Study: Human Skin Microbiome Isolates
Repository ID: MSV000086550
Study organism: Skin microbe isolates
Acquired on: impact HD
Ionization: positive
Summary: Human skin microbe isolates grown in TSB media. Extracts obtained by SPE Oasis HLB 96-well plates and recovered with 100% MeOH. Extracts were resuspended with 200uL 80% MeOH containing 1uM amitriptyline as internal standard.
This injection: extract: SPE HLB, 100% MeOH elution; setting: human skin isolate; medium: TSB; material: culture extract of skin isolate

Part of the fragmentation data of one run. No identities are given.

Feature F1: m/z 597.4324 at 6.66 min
strong (>30%): 597.4338 310.2964
medium (5-30%): 595.3972 327.3289 312.3106 311.3011 309.3175 299.2436 184.8687 133.0605

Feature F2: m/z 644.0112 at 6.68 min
strong (>30%): 642.4227 284.2551 283.2494
medium (5-30%): 642.2673 640.5862 312.2903 311.2822 256.2260 255.2160
weak (<5%): 641.5958 133.0595

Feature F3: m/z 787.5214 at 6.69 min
strong (>30%): 787.5203
medium (5-30%): 626.4625 625.4659
weak (<5%): 785.1719 784.1805 627.4724 607.4551 575.3033 524.4762 523.4626 211.1306 203.0435 194.9841 184.0516 171.0409

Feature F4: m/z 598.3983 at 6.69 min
strong (>30%): 598.3953
medium (5-30%): 596.6015 595.2723 558.0158 405.4068 311.2989
weak (<5%): 595.4217 387.3904 310.2992 299.2470 177.1447 169.1015 166.0678 144.0543 97.0744

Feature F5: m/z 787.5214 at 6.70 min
strong (>30%): 787.5207
medium (5-30%): 625.4616
weak (<5%): 785.1689 784.1741 627.4620 626.4638 607.4640 575.2961 523.4673 211.1251 194.9828 184.0531 171.0399

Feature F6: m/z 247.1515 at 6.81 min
strong (>30%): 124.0612
medium (5-30%): 165.0930 154.0496 148.0623 120.0537 107.0318 103.0243
weak (<5%): 172.0944 149.0643 125.0630 121.0578 98.0289 91.0259 70.0323

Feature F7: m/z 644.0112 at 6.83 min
strong (>30%): 311.2841 283.2502
medium (5-30%): 644.0151 641.5891 640.5883 546.4518 524.4673 523.4664 312.2910 285.2624 285.2335 284.2567 256.2216 255.2162 159.0699
weak (<5%): 95.0570

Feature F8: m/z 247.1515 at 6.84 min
strong (>30%): 124.0607
medium (5-30%): 165.0918 154.0523 148.0629 125.0655 120.0543 107.0318 98.0295 70.0322
weak (<5%): 189.0931 121.0583 103.0292 83.0298

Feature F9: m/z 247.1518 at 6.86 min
strong (>30%): 124.0609
medium (5-30%): 165.0924 154.0503 148.0635 125.0636 120.0543 107.0319 98.0307 83.0306
weak (<5%): 189.0930 153.0446 125.0436 65.9979

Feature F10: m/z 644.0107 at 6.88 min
strong (>30%): 283.2511
medium (5-30%): 641.5894 640.5829 551.5044 523.4709 311.2841 285.2585 284.2540 256.2201 255.2175 80.9143
weak (<5%): 644.0076 545.4559 313.2928 312.2921

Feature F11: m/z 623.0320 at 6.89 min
strong (>30%): 623.0321 558.0150 540.0040 477.9851
medium (5-30%): 541.0074 475.9902 457.9779 455.9828 415.9665 413.9716 393.9636 351.9514 331.9431 289.9316
weak (<5%): 353.9462 290.9151 287.9341 269.9243

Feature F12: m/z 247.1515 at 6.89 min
strong (>30%): 124.0607
medium (5-30%): 165.0921 154.0495 148.0632 125.0641 120.0544 107.0320
weak (<5%): 189.0921 149.0657 105.0408 103.0254 98.0297 83.0286 70.0323 66.0001

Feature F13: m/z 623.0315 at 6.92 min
strong (>30%): 623.0317 558.0151 540.0042 477.9855
medium (5-30%): 541.0051 475.9901 457.9791 455.9814 415.9666 413.9712 393.9641 351.9512 331.9442 289.9308
weak (<5%): 395.9597 353.9462 333.9406 287.9359

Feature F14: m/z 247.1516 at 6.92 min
strong (>30%): 124.0606
medium (5-30%): 165.0907 148.0631 120.0545 107.0328 98.0317 83.0289
weak (<5%): 189.0936 172.0942 154.0480 153.0433 149.0607 125.0656 93.0404 65.9997

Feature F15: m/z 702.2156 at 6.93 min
strong (>30%): 359.0192 356.0621 355.0610 299.0493 284.9983 223.0466
medium (5-30%): 430.0779 429.0824 371.0919 361.0161 360.0203 357.0581 341.0069 300.0504 285.9979 281.0367 225.0282 167.0324

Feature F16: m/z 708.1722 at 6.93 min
strong (>30%): 708.1696
medium (5-30%): 537.4792 361.0145 358.0588 357.0619 356.0626 301.0496 299.0587 225.0270 223.0493
weak (<5%): 430.0855 362.0182 302.0503 300.0497 287.0089 285.9978 284.9987 149.0220

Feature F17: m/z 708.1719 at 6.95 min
strong (>30%): 708.1708
medium (5-30%): 607.3995 537.4883 361.0200 358.0590 357.0611 356.0640 355.0539 301.0451 299.0531 286.9939 223.0443 151.1252
weak (<5%): 705.3502 360.0180 359.0463 286.0001 225.0286

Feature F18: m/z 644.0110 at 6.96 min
strong (>30%): 284.2532 283.2500 255.2167
medium (5-30%): 644.0153 641.6001 640.5831 545.4514 312.2819 311.2822 256.2205

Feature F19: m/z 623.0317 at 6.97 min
strong (>30%): 623.0311 558.0147 540.0036 477.9850
medium (5-30%): 541.0054 475.9894 457.9778 455.9830 415.9666 413.9706 393.9637 351.9502 331.9445 289.9317
weak (<5%): 478.9856 373.9563 290.9162 269.9228

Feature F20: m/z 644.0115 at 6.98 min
strong (>30%): 311.2824 283.2490
medium (5-30%): 644.0098 641.5955 640.5869 545.4511 524.4766 523.4739 312.2886 284.2528 256.2189 255.2190
weak (<5%): 551.4977 525.4692 284.7990 257.2238

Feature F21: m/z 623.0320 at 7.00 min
strong (>30%): 623.0316 558.0152 540.0038 477.9849
medium (5-30%): 541.0075 475.9889 457.9780 455.9818 415.9660 413.9705 395.9590 393.9630 353.9466 351.9510 331.9439 289.9306
weak (<5%): 559.0165 287.9362

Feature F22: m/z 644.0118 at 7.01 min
strong (>30%): 311.2834 284.2540 283.2506 255.2186
medium (5-30%): 641.5846 640.5950 523.4696 312.2847 256.2216

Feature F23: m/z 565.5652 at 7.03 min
strong (>30%): 310.2991 282.2662
medium (5-30%): 328.3280 327.3261 311.3021 309.3160 300.2980 299.2946 284.2795 283.2702 281.2831
weak (<5%): 312.3114 233.1095 123.0881 109.0748 95.0547

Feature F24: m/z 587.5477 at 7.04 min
strong (>30%): 587.5464
medium (5-30%): 586.0414 585.4388 558.0161
weak (<5%): 559.0173 475.9847 437.1891 331.9472 310.2982 184.8647 171.0443 93.0377 83.0549

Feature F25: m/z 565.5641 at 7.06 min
strong (>30%): 310.2998 282.2667
medium (5-30%): 328.3285 327.3268 311.3021 309.3141 299.2943 284.2759 283.2691 281.2808
weak (<5%): 565.5655 312.3071 300.2977

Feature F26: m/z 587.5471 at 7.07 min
strong (>30%): 587.5472
medium (5-30%): 585.4277 558.0148
weak (<5%): 586.0469 475.9898 393.9659 206.8761 184.8677

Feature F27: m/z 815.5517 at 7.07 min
strong (>30%): 815.5520
medium (5-30%): 653.4936
weak (<5%): 813.5353 655.5110 654.4968 635.4830 603.3294 236.9305

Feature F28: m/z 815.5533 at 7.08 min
strong (>30%): 815.5525
medium (5-30%): 653.4965
weak (<5%): 813.5463 655.5027 654.4988 636.4788 635.4817 603.3356 203.0327

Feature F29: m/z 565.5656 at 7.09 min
strong (>30%): 310.3000 282.2670
medium (5-30%): 565.5640 328.3291 327.3265 311.3026 309.3158 299.2943 284.2801 283.2702 281.2802
weak (<5%): 547.5474 312.3114 300.2968

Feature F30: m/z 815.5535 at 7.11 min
strong (>30%): 815.5529
medium (5-30%): 653.4977
weak (<5%): 655.5021 654.5024 635.4883 203.0320
